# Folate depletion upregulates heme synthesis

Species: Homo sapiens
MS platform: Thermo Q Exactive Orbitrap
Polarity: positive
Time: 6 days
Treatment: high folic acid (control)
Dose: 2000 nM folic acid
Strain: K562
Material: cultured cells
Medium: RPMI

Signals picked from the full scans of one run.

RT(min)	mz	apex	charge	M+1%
8.05	287.135	1.2e5	-	-
8.05	364.117	1.1e5	-	-
8.05	217.035	1.1e5	-	-
8.05	321.129	1.0e5	-	-
8.09	231.050	9.1e5	1	11
8.09	194.049	5.1e5	-	-
8.09	166.046	3.5e5	-	-
8.09	204.009	2.5e5	-	-
8.09	166.998	2.1e5	-	-
8.09	215.223	1.9e5	-	-
8.09	166.044	1.5e5	-	-
8.09	396.052	1.4e5	-	-
8.09	210.018	1.3e5	-	-
8.13	232.082	1.1e6	-	-
8.13	234.061	5.6e5	-	-
8.13	148.043	1.7e5	-	-
8.13	855.942	1.6e5	-	-
8.13	335.080	1.2e5	-	-
8.16	154.044	1.5e6	-	-
8.16	74.024	5.6e5	-	-
8.16	171.064	5.0e5	-	-
8.16	174.063	4.7e5	-	-
8.16	75.026	4.2e5	-	-
8.16	950.934	3.4e5	-	-
8.16	167.053	3.4e5	-	-
8.16	228.098	1.9e5	-	-
8.16	179.107	1.4e5	-	-
8.16	277.180	1.1e5	-	-
8.16	169.134	9.9e4	-	-
8.20	344.091	1.4e6	-	-
8.20	279.119	8.3e5	-	-
8.20	248.077	6.3e5	-	-
8.20	402.094	6.1e5	-	-
8.20	950.824	5.0e5	-	-
8.20	186.076	4.5e5	-	-
8.20	247.079	4.2e5	-	-
8.20	121.040	3.7e5	-	-
8.20	224.113	3.6e5	-	-
8.20	166.061	3.4e5	-	-
8.20	950.711	3.1e5	3	97
8.20	352.088	2.9e5	-	-
8.20	389.119	2.3e5	-	-
8.20	216.018	2.3e5	-	-
8.20	231.145	2.2e5	-	-
8.20	149.035	1.9e5	-	-
8.20	123.055	1.9e5	-	-
8.20	746.606	1.9e5	-	-
8.20	365.098	1.6e5	-	-
8.20	77.027	1.4e5	-	-
8.20	233.085	1.3e5	-	-
8.20	341.098	1.3e5	-	-
8.20	166.063	1.2e5	-	-
8.20	196.061	1.2e5	-	-
8.20	209.056	1.1e5	-	-
8.20	169.061	1.1e5	-	-
8.23	374.070	1.7e6	1	16
8.23	203.103	9.4e5	-	-
8.23	380.112	8.4e5	1	18
8.23	236.150	7.9e5	2	25
8.23	175.119	7.0e5	-	-
8.23	227.103	6.6e5	-	-
8.23	247.129	5.2e5	-	-
8.23	304.103	3.9e5	-	-
8.23	301.067	3.8e5	-	-
8.23	245.113	3.5e5	-	-
8.23	271.056	3.4e5	-	-
8.23	299.040	3.3e5	-	-
8.23	185.127	3.1e5	-	-
8.23	255.098	2.7e5	-	-
8.23	405.114	2.4e5	-	-
8.23	328.066	2.1e5	-	-
8.23	292.115	1.9e5	-	-
8.23	197.008	1.9e5	-	-
8.23	732.554	1.8e5	-	-
8.23	787.604	1.8e5	-	-
8.23	101.108	1.6e5	-	-
8.23	172.116	1.6e5	-	-
8.23	198.040	1.6e5	-	-
8.23	153.018	1.6e5	-	-
8.23	322.113	1.6e5	-	-
8.23	950.488	1.5e5	-	-
8.23	109.040	1.4e5	-	-
8.23	762.592	1.4e5	-	-
8.23	141.018	1.3e5	-	-
8.23	362.109	1.3e5	-	-
8.27	269.040	1.7e6	-	-
8.27	104.071	1.5e6	-	-
8.27	160.061	1.2e6	-	-
8.27	354.103	1.0e6	-	-
8.27	215.019	1.0e6	-	-
8.27	299.088	7.1e5	-	-
8.27	303.119	6.9e5	-	-
8.27	158.056	6.6e5	-	-
8.27	344.061	6.2e5	-	-
8.27	329.062	5.9e5	-	-
8.27	173.021	5.8e5	-	-
8.27	333.093	5.4e5	-	-
8.27	189.037	4.4e5	-	-
8.27	403.128	4.3e5	-	-
8.27	377.083	4.0e5	-	-
8.27	296.098	4.0e5	-	-
8.27	206.103	3.7e5	-	-
8.27	88.039	3.5e5	-	-
8.27	98.984	3.4e5	-	-
8.27	345.094	3.3e5	-	-
8.27	150.076	3.2e5	-	-
8.27	304.053	2.9e5	-	-
8.27	264.071	2.9e5	-	-
8.27	352.055	2.8e5	-	-
8.27	361.208	2.6e5	-	-
8.27	413.063	2.5e5	-	-
8.27	291.119	2.5e5	-	-
8.27	139.050	2.5e5	-	-
8.27	288.072	2.0e5	-	-
8.27	348.056	2.0e5	-	-
8.27	350.072	1.9e5	-	-
8.27	336.093	1.8e5	-	-
8.27	302.098	1.7e5	-	-
8.27	287.124	1.6e5	-	-
8.27	347.089	1.5e5	-	-
8.27	321.093	1.5e5	-	-
8.27	326.050	1.5e5	-	-
8.27	343.077	1.3e5	-	-
8.27	301.103	1.3e5	-	-
8.27	311.087	1.3e5	-	-
8.27	374.108	1.3e5	-	-
8.27	234.043	1.3e5	-	-
8.27	307.114	1.3e5	-	-
8.27	248.096	1.3e5	-	-
8.27	324.093	1.2e5	-	-
8.27	317.050	1.0e5	-	-
8.30	311.029	1.7e6	1	10
8.30	319.009	1.3e6	1	8
8.30	447.066	1.1e6	1	15
8.30	254.070	1.1e6	-	-
8.30	332.065	8.3e5	-	-
8.30	295.051	8.1e5	1	16
8.30	297.027	6.5e5	-	-
8.30	245.077	6.1e5	-	-
8.30	269.027	5.9e5	-	-
8.30	337.020	5.8e5	-	-
8.30	243.061	5.2e5	-	-
8.30	360.056	4.9e5	-	-
8.30	154.071	4.6e5	-	-
8.30	213.087	3.9e5	-	-
8.30	297.040	3.6e5	-	-
8.30	274.103	3.1e5	-	-
8.30	272.088	3.1e5	-	-
8.30	137.045	2.9e5	-	-
8.30	318.082	2.8e5	-	-
8.30	230.077	2.8e5	-	-
8.30	168.077	2.8e5	-	-
8.30	201.051	2.6e5	-	-
8.30	278.087	2.4e5	-	-
8.30	455.047	2.2e5	-	-
8.30	125.035	2.0e5	-	-
8.30	271.093	2.0e5	-	-
8.30	491.116	2.0e5	-	-
8.30	123.044	2.0e5	-	-
8.30	223.027	2.0e5	-	-
8.30	342.085	1.9e5	-	-
8.30	290.087	1.9e5	-	-
8.30	390.066	1.9e5	-	-
8.30	315.038	1.8e5	-	-
8.30	303.082	1.7e5	-	-
8.30	251.008	1.6e5	-	-
8.30	346.077	1.5e5	-	-
8.30	326.098	1.5e5	-	-
8.30	142.050	1.5e5	-	-
8.30	363.104	1.5e5	-	-
8.30	171.029	1.5e5	-	-
8.30	177.088	1.4e5	-	-
8.30	235.030	1.4e5	-	-
8.30	334.983	1.4e5	-	-
8.30	758.569	1.3e5	-	-
8.30	237.000	1.2e5	-	-
8.30	473.105	1.1e5	-	-
8.30	327.082	1.1e5	-	-
8.34	264.108	8.7e5	-	-
8.34	302.053	7.9e5	-	-
8.34	234.077	7.3e5	-	-
8.34	205.068	6.8e5	-	-
8.34	305.098	6.0e5	-	-
8.34	319.023	6.0e5	-	-
8.34	148.061	5.9e5	-	-
8.34	143.045	5.7e5	-	-
8.34	201.016	4.0e5	-	-
8.34	237.051	3.5e5	-	-
8.34	574.095	2.9e5	-	-
8.34	330.130	2.8e5	-	-
8.34	259.113	2.7e5	-	-
8.34	90.055	2.5e5	-	-
8.34	174.076	2.2e5	-	-
8.34	133.061	1.8e5	-	-
8.34	251.022	1.8e5	-	-
8.34	288.083	1.6e5	-	-
8.34	415.135	1.5e5	-	-
8.34	280.103	1.4e5	-	-
8.34	356.098	1.2e5	-	-
8.34	329.098	1.2e5	-	-
